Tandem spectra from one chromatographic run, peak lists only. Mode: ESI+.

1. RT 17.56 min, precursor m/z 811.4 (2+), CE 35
# m/z|Abundance
736.7|100
680.2|51
737.4|49
788.5|23
1165.5|22
666.4|20
680.9|19
722.8|14
793.6|11
1066.5|10
1222.6|9
1164.5|9
723.4|8
728.4|6
1166.6|5
1221.8|4
1223.5|4
1065.5|4

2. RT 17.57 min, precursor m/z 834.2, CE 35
# m/z|Abundance
347.1|100
348.2|93
510.0|64
671.9|53
508.9|22
332.0|19
802.3|18
670.9|15
752.4|12
695.7|9
333.1|6
682.3|5

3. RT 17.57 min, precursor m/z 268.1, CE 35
# m/z|Abundance
222.1|100
249.9|67

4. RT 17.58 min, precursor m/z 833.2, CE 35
# m/z|Abundance
347.1|100
509.0|48
670.9|23
332.1|9

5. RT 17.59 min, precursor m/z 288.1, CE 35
# m/z|Abundance
112.2|100
177.1|97
270.2|53
138.3|43
95.2|38

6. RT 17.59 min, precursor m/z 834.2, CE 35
# m/z|Abundance
347.1|100
348.2|85
510.0|53
509.0|45
672.0|34
671.2|19
802.4|13
333.2|12
793.5|12
332.2|11
752.4|11
816.6|7
696.1|7

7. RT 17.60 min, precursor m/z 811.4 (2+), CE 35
# m/z|Abundance
736.9|100
680.2|43
788.6|18
681.0|13
1165.4|12
666.2|8
1066.5|7
722.7|7
1164.5|7
1222.6|7
728.0|6
666.9|6
794.1|6
1166.6|5
793.4|5

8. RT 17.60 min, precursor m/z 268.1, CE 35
# m/z|Abundance
222.1|100
249.9|70

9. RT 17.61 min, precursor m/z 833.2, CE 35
# m/z|Abundance
347.1|100
509.1|46
670.9|30
332.1|9

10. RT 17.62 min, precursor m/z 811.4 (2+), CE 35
# m/z|Abundance
736.8|100
680.2|45
737.5|36
1165.5|19
788.5|18
680.8|15
666.2|14
793.6|14
722.8|12
1066.6|9
1222.5|7
1164.6|7
666.9|6
723.4|6
1166.5|6

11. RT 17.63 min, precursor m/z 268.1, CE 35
# m/z|Abundance
222.1|100
250.1|69
249.5|7

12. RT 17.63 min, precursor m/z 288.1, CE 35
# m/z|Abundance
112.2|100
177.2|90
270.2|51
95.2|45
138.2|41

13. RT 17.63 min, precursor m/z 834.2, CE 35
# m/z|Abundance
347.1|100
348.2|90
509.7|63
671.9|46
802.5|41
752.3|27
695.8|17
670.7|13
816.4|12
738.1|10
820.5|10
643.3|8
773.9|8
647.9|6
793.8|6
682.0|6
702.5|6
332.1|5
817.5|5
304.2|5
809.9|5
769.0|5
715.0|4
808.5|4

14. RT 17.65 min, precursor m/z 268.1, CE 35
# m/z|Abundance
222.1|100
250.0|73

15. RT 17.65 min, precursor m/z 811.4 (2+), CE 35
# m/z|Abundance
737.0|100
680.2|49
788.5|23
1165.5|15
681.0|14
736.4|14
722.7|13
666.2|12
1164.7|11
1166.6|8
1222.5|7
793.6|7
667.0|6
727.8|5
737.9|5
1066.5|4

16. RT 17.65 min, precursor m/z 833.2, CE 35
# m/z|Abundance
347.1|100
509.0|44
670.9|27
809.9|10
800.0|8
332.0|6
713.2|5
813.7|5

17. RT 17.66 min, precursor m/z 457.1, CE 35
# m/z|Abundance
439.1|100

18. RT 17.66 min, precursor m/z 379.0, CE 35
# m/z|Abundance
310.9|100
310.1|39

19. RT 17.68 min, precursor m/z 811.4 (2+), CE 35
# m/z|Abundance
736.8|100
680.3|63
737.4|22
1165.5|17
666.2|14
788.3|14
722.7|13
728.1|10
1222.5|9
1066.5|8
788.9|7
1164.5|7
738.0|7
1166.6|6
793.9|5
1223.6|4
667.0|4

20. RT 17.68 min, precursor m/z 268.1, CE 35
# m/z|Abundance
222.1|100
249.9|69

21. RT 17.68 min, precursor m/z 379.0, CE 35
# m/z|Abundance
311.0|100
310.2|42

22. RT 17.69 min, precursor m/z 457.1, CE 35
# m/z|Abundance
439.1|100

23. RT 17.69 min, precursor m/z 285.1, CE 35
# m/z|Abundance
268.2|100
267.1|90
223.0|57
243.2|45
225.3|30
242.6|28
226.1|18
240.1|17
247.1|16
254.1|16
187.0|16
222.3|15
257.2|14
273.3|14
253.2|12
197.2|12
211.2|12
123.2|11
196.2|11
273.9|11
239.0|11
204.2|10
125.2|9
169.3|8
126.9|8
256.6|8
200.1|7
241.1|7
275.6|7
155.1|7
214.2|6
232.9|6
269.3|6
259.3|5
210.1|5
270.0|5

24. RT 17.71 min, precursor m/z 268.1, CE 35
# m/z|Abundance
222.1|100
250.0|63

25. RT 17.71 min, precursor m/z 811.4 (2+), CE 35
# m/z|Abundance
736.9|100
680.2|44
1165.5|16
666.2|12
788.3|11
722.8|10
793.6|10
681.0|10
1066.5|7
788.9|7
1164.5|6
1222.5|6
1166.5|5
723.5|5
728.5|4

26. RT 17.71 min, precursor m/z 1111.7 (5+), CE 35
# m/z|Abundance
1361.0|100
1445.5|76
1444.8|41
1478.0|29
1083.5|27
1304.1|16
1356.5|15
1311.5|14
1085.2|14
1899.2|13
1088.9|13
612.3|12
1329.0|12
1342.9|12
1318.2|12
1966.8|11
812.3|11
1898.1|11
1439.3|10
1008.6|10
1862.8|10
1478.8|10
1302.7|9
1314.5|8
1343.6|7
1357.3|7
1312.2|7
1863.7|7
1353.6|6
1748.4|6
1472.5|5
1092.6|5
1282.2|5
1199.2|5
1685.3|5
1556.3|4

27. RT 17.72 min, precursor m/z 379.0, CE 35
# m/z|Abundance
311.0|100
310.0|32

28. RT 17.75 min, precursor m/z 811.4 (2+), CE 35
# m/z|Abundance
736.9|100
680.3|45
788.6|15
1165.5|13
666.3|12
723.0|11
793.4|10
1066.5|6
1166.5|5
1164.5|5
1222.6|5

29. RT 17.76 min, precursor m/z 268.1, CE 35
# m/z|Abundance
222.1|100
249.9|71

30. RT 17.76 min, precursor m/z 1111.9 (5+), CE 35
# m/z|Abundance
1445.2|100
1360.9|88
1477.9|42
1083.3|21
1356.7|16
1328.7|15
1898.4|14
1478.7|9
1311.3|9
1318.1|9
812.3|9
1329.4|9
1085.2|8
1312.0|8
1444.4|8
1967.6|8
611.9|6
1089.1|6
1342.9|6
1620.5|6
880.6|6
1438.9|6
1899.8|5
1463.6|5
1899.2|5
1008.7|5
1318.8|5
1336.3|5
1306.0|5
1439.8|5
1282.1|5
612.8|5
1508.8|4
754.4|4
1862.2|4
1304.3|4

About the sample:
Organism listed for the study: Spinacia oleracea
Instrument: LTQ-FT (Thermo Fisher Scientific)
This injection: cultivar: Kanaji; organism: Spinacia oleracea; tissue: leaf
Title: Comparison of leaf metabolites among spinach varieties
